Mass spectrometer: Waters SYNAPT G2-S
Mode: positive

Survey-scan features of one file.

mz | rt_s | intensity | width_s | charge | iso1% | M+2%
133.063 | 505 | 1.4e3 | 210 | - | - | -
304.299 | 505 | 1.4e3 | 16 | - | - | -
126.960 | 505 | 5.9e2 | 72 | - | - | -
102.954 | 505 | 4.6e2 | 84 | - | - | -
235.205 | 505 | 4.5e2 | 88 | - | - | -
365.226 | 505 | 4.4e2 | 20 | - | - | -
291.192 | 505 | 3.9e2 | 61 | - | - | -
143.958 | 505 | 3.7e2 | 81 | - | - | -
145.105 | 505 | 2.6e2 | 36 | - | - | -
285.130 | 505 | 1.6e2 | 36 | - | - | -
204.137 | 509 | 8.3e2 | 28 | - | - | -
293.207 | 509 | 6.4e2 | 31 | - | - | -
165.991 | 509 | 5.1e2 | 112 | - | - | -
167.987 | 509 | 4.3e2 | 64 | - | - | -
290.072 | 509 | 2.0e2 | 41 | - | - | -
116.961 | 509 | 1.6e2 | 20 | - | - | -
195.087 | 514 | 2.7e2 | 48 | - | - | -
251.125 | 514 | 2.3e2 | 32 | - | - | -
371.160 | 514 | 2.2e2 | 48 | - | - | -
335.217 | 517 | 2.1e3 | 28 | - | - | -
269.207 | 517 | 2.0e3 | 25 | - | - | -
105.033 | 517 | 1.3e3 | 16 | - | - | -
313.234 | 517 | 1.1e3 | 23 | - | - | -
395.237 | 517 | 1.1e3 | 28 | - | - | -
383.307 | 517 | 5.0e2 | 25 | - | - | -
398.243 | 517 | 3.3e2 | 23 | - | - | -
182.960 | 517 | 1.8e2 | 52 | - | - | -
327.189 | 517 | 1.6e2 | 33 | - | - | -
421.231 | 522 | 2.6e3 | 15 | - | - | -
400.375 | 522 | 2.1e3 | 23 | - | - | -
430.386 | 522 | 1.4e3 | 16 | - | - | -
517.332 | 522 | 1.4e3 | 23 | - | - | -
271.152 | 522 | 1.4e3 | 32 | - | - | -
279.192 | 522 | 9.7e2 | 20 | - | - | -
473.304 | 522 | 7.1e2 | 23 | - | - | -
133.085 | 522 | 2.1e2 | 31 | - | - | -
365.103 | 522 | 2.0e2 | 28 | - | - | -
277.212 | 525 | 1.9e3 | 16 | - | - | -
149.023 | 525 | 1.8e3 | 16 | - | - | -
230.141 | 525 | 5.3e2 | 51 | - | - | -
349.233 | 529 | 4.6e2 | 16 | - | - | -
176.117 | 529 | 2.9e2 | 41 | - | - | -
241.177 | 529 | 2.4e2 | 41 | - | - | -
166.083 | 534 | 6.7e2 | 48 | - | - | -
508.378 | 534 | 3.9e2 | 32 | - | - | -
283.223 | 537 | 2.2e3 | 16 | - | - | -
443.296 | 537 | 1.6e3 | 25 | - | - | -
343.130 | 537 | 1.4e3 | 28 | - | - | -
327.250 | 542 | 1.7e3 | 17 | - | - | -
291.228 | 542 | 1.5e3 | 21 | - | - | -
329.188 | 542 | 7.6e2 | 28 | - | - | -
343.220 | 542 | 4.3e2 | 65 | - | - | -
282.278 | 545 | 1.7e3 | 17 | - | - | -
550.427 | 545 | 1.4e3 | 20 | 1 | 33 | -
366.239 | 545 | 1.3e3 | 12 | - | - | -
371.214 | 545 | 2.6e2 | 33 | - | - | -
309.202 | 550 | 1.3e3 | 28 | - | - | -
311.218 | 550 | 5.8e2 | 37 | - | - | -
321.239 | 550 | 5.1e2 | 56 | - | - | -
100.076 | 550 | 3.6e2 | 144 | - | - | -
361.236 | 550 | 2.7e2 | 60 | - | - | -
305.242 | 554 | 1.1e3 | 24 | - | - | -
357.238 | 554 | 9.9e2 | 15 | - | - | -
215.087 | 554 | 5.5e2 | 28 | - | - | -
153.066 | 554 | 4.2e2 | 85 | - | - | -
313.238 | 554 | 3.9e2 | 32 | - | - | -
413.288 | 554 | 2.4e2 | 32 | - | - | -
415.185 | 554 | 2.0e2 | 17 | - | - | -
473.341 | 557 | 2.4e3 | 15 | - | - | -
251.045 | 557 | 2.3e3 | 37 | - | - | -
677.477 | 557 | 1.9e3 | 15 | - | - | -
429.317 | 557 | 1.1e3 | 25 | - | - | -
575.407 | 557 | 1.1e3 | 24 | 1 | 40 | -
152.022 | 557 | 4.9e2 | 129 | - | - | -
164.929 | 557 | 3.4e2 | 60 | - | - | -
547.357 | 557 | 3.2e2 | 32 | - | - | -
141.066 | 557 | 2.8e2 | 52 | - | - | -
230.146 | 557 | 2.3e2 | 33 | - | - | -
385.290 | 562 | 2.0e3 | 20 | 1 | 23 | -
531.381 | 562 | 1.4e3 | 28 | 1 | 32 | -
570.455 | 562 | 9.4e2 | 20 | - | - | -
220.111 | 562 | 8.9e2 | 57 | - | - | -
622.468 | 562 | 8.0e2 | 20 | - | - | -
526.427 | 562 | 7.8e2 | 17 | - | - | -
156.042 | 562 | 7.5e2 | 65 | - | - | -
399.212 | 562 | 7.5e2 | 32 | - | - | -
663.457 | 562 | 7.5e2 | 32 | - | - | -
614.480 | 562 | 6.5e2 | 28 | - | - | -
239.088 | 562 | 5.7e2 | 106 | - | - | -
591.384 | 562 | 5.6e2 | 20 | - | - | -
365.103 | 562 | 4.6e2 | 45 | - | - | -
398.239 | 562 | 4.3e2 | 89 | - | - | -
258.821 | 562 | 3.9e2 | 65 | - | - | -
162.112 | 562 | 3.5e2 | 175 | - | - | -
400.215 | 562 | 3.5e2 | 52 | - | - | -
374.299 | 562 | 3.4e2 | 20 | - | - | -
605.386 | 562 | 2.8e2 | 28 | - | - | -
172.152 | 562 | 2.7e2 | 96 | - | - | -
120.081 | 562 | 2.3e2 | 57 | - | - | -
291.154 | 562 | 1.9e2 | 24 | - | - | -
187.125 | 565 | 1.4e3 | 80 | - | - | -
236.166 | 565 | 1.1e3 | 65 | - | - | -
355.244 | 565 | 8.3e2 | 20 | - | - | -
182.057 | 565 | 8.2e2 | 93 | - | - | -
331.206 | 565 | 6.2e2 | 61 | - | - | -
362.300 | 565 | 5.8e2 | 24 | - | - | -
226.158 | 565 | 5.5e2 | 168 | - | - | -
319.259 | 565 | 5.5e2 | 20 | - | - | -
333.150 | 565 | 4.8e2 | 40 | - | - | -
415.276 | 565 | 4.4e2 | 21 | - | - | -
255.121 | 565 | 3.7e2 | 49 | - | - | -
305.248 | 565 | 3.6e2 | 21 | - | - | -
445.163 | 565 | 3.4e2 | 60 | - | - | -
359.197 | 565 | 2.7e2 | 40 | - | - | -
314.340 | 565 | 2.5e2 | 77 | - | - | -
239.148 | 565 | 2.2e2 | 35 | - | - | -
178.096 | 565 | 2.1e2 | 28 | - | - | -
371.254 | 570 | 2.0e3 | 21 | - | - | -
200.862 | 570 | 1.0e3 | 91 | - | - | -
427.242 | 570 | 8.3e2 | 24 | - | - | -
329.227 | 570 | 4.2e2 | 209 | - | - | -
286.308 | 570 | 3.5e2 | 69 | - | - | -
241.176 | 570 | 3.4e2 | 49 | - | - | -
388.389 | 570 | 2.8e2 | 32 | - | - | -
343.171 | 570 | 2.8e2 | 36 | - | - | -
347.128 | 570 | 2.7e2 | 32 | - | - | -
261.130 | 574 | 1.2e3 | 244 | - | - | -
125.108 | 574 | 8.0e2 | 25 | - | - | -
252.875 | 574 | 6.8e2 | 108 | - | - | -
339.248 | 574 | 5.5e2 | 53 | - | - | -
242.846 | 574 | 4.8e2 | 44 | - | - | -
333.094 | 574 | 3.9e2 | 15 | - | - | -
391.278 | 574 | 3.3e2 | 28 | - | - | -
114.066 | 578 | 1.7e3 | 88 | - | - | -
271.186 | 578 | 8.1e2 | 216 | - | - | -
350.255 | 578 | 7.4e2 | 36 | - | - | -
167.117 | 578 | 5.2e2 | 52 | - | - | -
308.205 | 578 | 4.7e2 | 93 | - | - | -
160.096 | 578 | 4.4e2 | 37 | - | - | -
293.171 | 578 | 3.8e2 | 48 | - | - | -
128.954 | 578 | 3.0e2 | 40 | - | - | -
164.142 | 578 | 2.7e2 | 41 | - | - | -
249.047 | 578 | 2.6e2 | 81 | - | - | -
184.888 | 582 | 2.4e3 | 80 | - | - | -
174.127 | 582 | 1.1e3 | 252 | - | - | -
130.065 | 582 | 6.9e2 | 116 | - | - | -
427.300 | 582 | 6.7e2 | 28 | - | - | -
320.861 | 582 | 5.8e2 | 45 | - | - | -
285.201 | 582 | 5.4e2 | 48 | - | - | -
216.836 | 582 | 5.4e2 | 68 | - | - | -
285.290 | 582 | 5.4e2 | 45 | - | - | -
373.217 | 582 | 4.8e2 | 53 | - | - | -
703.568 | 582 | 4.5e2 | 25 | - | - | -
623.369 | 582 | 4.4e2 | 20 | - | - | -
136.048 | 582 | 4.3e2 | 129 | - | - | -
227.126 | 582 | 4.2e2 | 109 | - | - | -
369.259 | 582 | 3.8e2 | 28 | - | - | -
229.068 | 582 | 3.6e2 | 76 | - | - | -
236.998 | 582 | 3.2e2 | 65 | - | - | -
556.856 | 582 | 3.1e2 | 48 | - | - | -
188.118 | 582 | 2.9e2 | 43 | - | - | -
431.389 | 582 | 2.8e2 | 28 | - | - | -
609.356 | 585 | 1.3e3 | 12 | - | - | -
383.273 | 585 | 6.6e2 | 20 | - | - | -
336.835 | 585 | 5.8e2 | 96 | - | - | -
164.105 | 585 | 5.2e2 | 40 | - | - | -
259.114 | 585 | 5.0e2 | 76 | - | - | -
250.177 | 585 | 4.8e2 | 76 | - | - | -
104.070 | 585 | 4.1e2 | 48 | - | - | -
165.047 | 585 | 3.5e2 | 41 | - | - | -
725.550 | 585 | 3.3e2 | 25 | - | - | -
315.176 | 590 | 9.4e2 | 76 | - | - | -
608.783 | 590 | 4.6e2 | 20 | - | - | -
244.924 | 590 | 4.2e2 | 76 | - | - | -
540.796 | 590 | 3.6e2 | 36 | - | - | -
399.248 | 590 | 3.4e2 | 68 | - | - | -
231.250 | 590 | 3.3e2 | 32 | - | - | -
268.848 | 594 | 5.6e2 | 93 | - | - | -
136.021 | 594 | 5.4e2 | 36 | - | - | -
331.210 | 594 | 4.9e2 | 28 | - | - | -
195.124 | 594 | 4.5e2 | 45 | - | - | -
190.107 | 594 | 3.8e2 | 56 | - | - | -
372.344 | 594 | 3.1e2 | 41 | - | - | -
171.149 | 598 | 2.0e3 | 277 | - | - | -
245.135 | 598 | 6.2e2 | 36 | - | - | -
199.093 | 598 | 4.6e2 | 60 | - | - | -
472.809 | 598 | 4.2e2 | 56 | - | - | -
718.826 | 598 | 4.0e2 | 53 | - | - | -
257.098 | 598 | 3.8e2 | 35 | - | - | -
280.093 | 598 | 3.7e2 | 20 | - | - | -
219.110 | 598 | 2.0e2 | 20 | - | - | -
191.092 | 598 | 1.8e2 | 33 | - | - | -
166.083 | 602 | 1.9e3 | 81 | - | - | -
261.108 | 602 | 1.8e3 | 20 | - | - | -
171.099 | 602 | 1.2e3 | 237 | - | - | -
176.117 | 602 | 1.1e3 | 45 | - | - | -
761.566 | 602 | 1.1e3 | 25 | - | - | -
787.578 | 602 | 1.1e3 | 33 | - | - | -
301.139 | 602 | 8.5e2 | 33 | - | - | -
185.114 | 602 | 8.2e2 | 40 | - | - | -
745.586 | 602 | 6.3e2 | 51 | - | - | -
771.601 | 602 | 5.3e2 | 56 | - | - | -
178.097 | 602 | 5.0e2 | 44 | - | - | -
350.265 | 602 | 4.9e2 | 21 | - | - | -
192.112 | 602 | 4.4e2 | 120 | - | - | -
135.091 | 602 | 4.2e2 | 215 | - | - | -
303.103 | 602 | 3.7e2 | 71 | - | - | -
214.155 | 602 | 3.6e2 | 72 | - | - | -
455.330 | 602 | 3.3e2 | 56 | - | - | -
156.079 | 602 | 2.8e2 | 41 | - | - | -
338.106 | 602 | 2.3e2 | 69 | - | - | -
227.954 | 602 | 2.3e2 | 56 | - | - | -
284.292 | 606 | 9.6e2 | 28 | - | - | -
218.107 | 606 | 7.2e2 | 84 | - | - | -
224.028 | 606 | 6.7e2 | 96 | - | - | -
178.121 | 606 | 5.0e2 | 152 | - | - | -
385.289 | 606 | 4.9e2 | 36 | - | - | -
181.095 | 606 | 3.6e2 | 119 | - | - | -
612.174 | 606 | 3.2e2 | 36 | - | - | -
174.090 | 606 | 2.3e2 | 40 | - | - | -
274.095 | 606 | 1.8e2 | 23 | - | - | -
230.247 | 610 | 1.4e3 | 244 | - | - | -
361.144 | 610 | 1.2e3 | 247 | - | - | -
405.171 | 610 | 6.8e2 | 269 | - | - | -
441.316 | 610 | 5.7e2 | 32 | - | - | -
666.813 | 610 | 5.2e2 | 49 | - | - | -
168.113 | 610 | 5.0e2 | 40 | - | - | -
452.830 | 610 | 4.5e2 | 53 | - | - | -
761.554 | 610 | 4.3e2 | 31 | - | - | -
179.128 | 610 | 4.3e2 | 148 | - | - | -
745.593 | 610 | 4.3e2 | 76 | - | - | -
401.138 | 610 | 2.6e2 | 51 | - | - | -
243.119 | 613 | 9.9e2 | 232 | - | - | -
331.207 | 613 | 7.8e2 | 174 | - | - | -
634.869 | 613 | 7.6e2 | 56 | - | - | -
189.113 | 613 | 5.5e2 | 69 | - | - | -
229.104 | 613 | 4.7e2 | 109 | - | - | -
190.133 | 613 | 3.3e2 | 64 | - | - | -
208.144 | 613 | 2.4e2 | 23 | - | - | -
246.207 | 613 | 2.4e2 | 28 | - | - | -
160.086 | 613 | 2.4e2 | 72 | - | - | -
233.077 | 618 | 8.7e2 | 36 | - | - | -
310.911 | 618 | 5.7e2 | 76 | - | - | -
201.109 | 618 | 5.1e2 | 244 | - | - | -
207.123 | 618 | 4.8e2 | 105 | - | - | -
178.133 | 618 | 4.4e2 | 76 | - | - | -
126.077 | 618 | 4.1e2 | 53 | - | - | -
163.122 | 618 | 4.1e2 | 143 | - | - | -
724.773 | 618 | 4.0e2 | 28 | - | - | -
444.240 | 618 | 3.4e2 | 71 | - | - | -
760.814 | 618 | 3.3e2 | 43 | - | - | -
177.101 | 618 | 3.1e2 | 63 | - | - | -
259.093 | 618 | 2.8e2 | 64 | - | - | -
243.927 | 618 | 2.6e2 | 80 | - | - | -
143.118 | 618 | 1.9e2 | 56 | - | - | -
514.870 | 622 | 8.7e2 | 61 | - | - | -
215.088 | 622 | 6.8e2 | 229 | - | - | -
246.205 | 622 | 4.1e2 | 104 | - | - | -
177.138 | 622 | 3.2e2 | 23 | - | - | -
285.287 | 622 | 2.9e2 | 36 | - | - | -
189.051 | 622 | 2.5e2 | 28 | - | - | -
275.109 | 622 | 2.2e2 | 56 | - | - | -
175.132 | 626 | 9.1e2 | 91 | - | - | -
174.081 | 626 | 7.2e2 | 77 | - | - | -
347.128 | 626 | 4.1e2 | 84 | - | - | -
260.897 | 626 | 3.6e2 | 48 | - | - | -
572.830 | 626 | 3.4e2 | 96 | - | - | -
361.239 | 626 | 2.6e2 | 25 | - | - | -
175.121 | 626 | 1.8e2 | 16 | - | - | -
204.122 | 630 | 4.6e2 | 68 | - | - | -
802.793 | 630 | 4.5e2 | 56 | - | - | -
164.143 | 630 | 3.8e2 | 120 | - | - | -
356.187 | 630 | 3.0e2 | 68 | - | - | -
301.074 | 634 | 1.5e3 | 244 | 1 | 29 | -
257.135 | 634 | 1.4e3 | 245 | - | - | -
399.305 | 634 | 3.6e2 | 28 | - | - | -
312.257 | 634 | 2.6e2 | 40 | - | - | -
299.108 | 634 | 2.1e2 | 56 | - | - | -
199.180 | 638 | 1.2e3 | 257 | - | - | -
139.097 | 638 | 6.9e2 | 215 | - | - | -
114.091 | 638 | 4.0e2 | 132 | - | - | -
165.047 | 638 | 2.9e2 | 31 | - | - | -
187.125 | 641 | 1.2e3 | 176 | - | - | -
151.122 | 641 | 4.9e2 | 123 | - | - | -
149.081 | 641 | 4.9e2 | 119 | - | - | -
166.108 | 641 | 4.7e2 | 195 | - | - | -
191.129 | 641 | 4.5e2 | 81 | - | - | -
272.191 | 641 | 3.1e2 | 40 | - | - | -
398.234 | 641 | 3.0e2 | 36 | - | - | -
359.204 | 641 | 2.6e2 | 72 | - | - | -
357.144 | 646 | 1.5e3 | 35 | - | - | -
315.176 | 646 | 8.7e2 | 87 | - | - | -
373.118 | 646 | 5.7e2 | 40 | - | - | -
692.830 | 646 | 4.4e2 | 89 | - | - | -
377.118 | 646 | 3.6e2 | 183 | - | - | -
624.840 | 646 | 3.4e2 | 87 | - | - | -
132.081 | 646 | 2.4e2 | 48 | - | - | -
261.147 | 646 | 2.3e2 | 41 | - | - | -
178.158 | 646 | 2.1e2 | 33 | - | - | -
702.866 | 649 | 4.6e2 | 92 | - | - | -
770.843 | 649 | 4.3e2 | 179 | - | - | -
313.161 | 649 | 4.1e2 | 132 | - | - | -
221.162 | 649 | 3.9e2 | 40 | - | - | -
231.251 | 649 | 3.7e2 | 51 | - | - | -
191.028 | 649 | 3.2e2 | 48 | - | - | -
352.101 | 649 | 3.1e2 | 44 | - | - | -
175.084 | 649 | 3.0e2 | 51 | - | - | -
239.086 | 649 | 2.9e2 | 40 | - | - | -
229.154 | 649 | 2.7e2 | 40 | - | - | -
204.112 | 649 | 2.4e2 | 48 | - | - | -
207.126 | 649 | 2.1e2 | 48 | - | - | -
207.110 | 654 | 7.4e2 | 116 | - | - | -
107.060 | 654 | 5.8e2 | 176 | - | - | -
180.102 | 654 | 4.9e2 | 28 | - | - | -
285.128 | 654 | 4.3e2 | 116 | - | - | -
277.103 | 654 | 4.3e2 | 61 | - | - | -
425.133 | 654 | 3.5e2 | 28 | - | - | -
384.841 | 654 | 3.4e2 | 67 | - | - | -
353.211 | 654 | 3.4e2 | 61 | - | - | -
217.144 | 654 | 2.3e2 | 44 | - | - | -
135.002 | 658 | 9.9e2 | 240 | - | - | -
580.419 | 658 | 8.9e2 | 20 | - | - | -
111.091 | 658 | 8.9e2 | 224 | - | - | -
514.865 | 658 | 7.3e2 | 48 | - | - | -
718.838 | 658 | 5.1e2 | 35 | - | - | -
325.270 | 658 | 4.7e2 | 28 | - | - | -
313.233 | 658 | 4.3e2 | 95 | - | - | -
137.070 | 658 | 3.9e2 | 269 | - | - | -
156.041 | 658 | 3.9e2 | 112 | - | - | -
190.911 | 658 | 3.6e2 | 128 | - | - | -
373.214 | 658 | 2.5e2 | 40 | - | - | -
327.378 | 658 | 1.7e2 | 33 | - | - | -
462.857 | 662 | 9.1e2 | 109 | - | - | -
355.152 | 662 | 8.6e2 | 15 | - | - | -
305.155 | 662 | 5.5e2 | 120 | - | - | -
786.828 | 662 | 4.2e2 | 28 | - | - | -
251.125 | 662 | 1.7e2 | 31 | - | - | -
650.842 | 666 | 9.2e2 | 48 | - | - | -
375.210 | 666 | 7.4e2 | 44 | - | - | -
488.869 | 666 | 4.1e2 | 216 | - | - | -
133.075 | 666 | 3.9e2 | 76 | - | - | -
478.833 | 666 | 3.7e2 | 59 | - | - | -
400.214 | 666 | 3.6e2 | 200 | - | - | -
656.789 | 666 | 3.1e2 | 148 | - | - | -
122.071 | 666 | 3.0e2 | 116 | - | - | -
205.144 | 666 | 2.9e2 | 36 | - | - | -
157.082 | 666 | 2.6e2 | 24 | - | - | -
173.107 | 666 | 2.3e2 | 28 | - | - | -
634.874 | 669 | 6.5e2 | 59 | - | - | -
168.112 | 669 | 5.5e2 | 156 | - | - | -
139.122 | 669 | 4.3e2 | 196 | - | - | -
702.851 | 669 | 3.8e2 | 31 | - | - | -
150.090 | 669 | 3.8e2 | 88 | - | - | -
165.138 | 669 | 3.5e2 | 196 | - | - | -
642.816 | 669 | 3.4e2 | 76 | - | - | -
232.169 | 669 | 3.4e2 | 67 | - | - | -
184.110 | 669 | 3.3e2 | 40 | - | - | -
220.144 | 669 | 2.7e2 | 33 | - | - | -
349.182 | 669 | 2.6e2 | 48 | - | - | -
275.163 | 669 | 1.9e2 | 23 | - | - | -
608.942 | 674 | 1.9e3 | 20 | 2 | 44 | -
125.107 | 674 | 1.4e3 | 236 | - | - | -
259.151 | 674 | 4.2e2 | 84 | - | - | -
692.829 | 674 | 4.1e2 | 77 | - | - | -
164.107 | 674 | 4.0e2 | 52 | - | - | -
216.123 | 674 | 3.2e2 | 20 | - | - | -
130.158 | 674 | 2.9e2 | 61 | - | - | -
389.251 | 674 | 2.6e2 | 40 | - | - | -
546.819 | 674 | 2.5e2 | 59 | - | - | -
465.172 | 674 | 2.0e2 | 28 | - | - | -
285.202 | 677 | 6.0e2 | 97 | - | - | -
103.075 | 677 | 6.0e2 | 215 | - | - | -
343.171 | 677 | 3.1e2 | 84 | - | - | -
155.154 | 677 | 2.8e2 | 100 | - | - | -
614.804 | 677 | 2.6e2 | 36 | - | - | -
269.135 | 677 | 2.6e2 | 16 | - | - | -
829.721 | 677 | 2.1e2 | 24 | - | - | -
137.107 | 682 | 1.1e3 | 224 | - | - | -
355.278 | 682 | 6.0e2 | 28 | - | - | -
181.107 | 682 | 3.9e2 | 49 | - | - | -
192.137 | 682 | 3.5e2 | 105 | - | - | -
191.117 | 682 | 3.2e2 | 56 | - | - | -
163.086 | 682 | 3.0e2 | 72 | - | - | -
189.051 | 682 | 2.7e2 | 41 | - | - | -
273.093 | 686 | 1.6e3 | 245 | - | - | -
270.974 | 686 | 6.0e2 | 64 | - | - | -
188.118 | 686 | 3.8e2 | 112 | - | - | -
444.243 | 686 | 3.6e2 | 40 | - | - | -
111.066 | 686 | 3.1e2 | 33 | - | - | -
144.927 | 686 | 2.8e2 | 41 | - | - | -
182.190 | 686 | 2.3e2 | 72 | - | - | -
831.680 | 686 | 2.3e2 | 41 | - | - | -
834.236 | 686 | 1.9e2 | 31 | 2 | 103 | -
245.098 | 690 | 1.1e3 | 144 | - | - | -
718.829 | 690 | 7.8e2 | 92 | - | - | -
231.120 | 690 | 5.9e2 | 221 | - | - | -
438.853 | 690 | 3.6e2 | 44 | - | - | -
760.815 | 690 | 3.4e2 | 61 | - | - | -
377.207 | 690 | 3.2e2 | 35 | - | - | -
710.803 | 690 | 2.2e2 | 41 | - | - | -
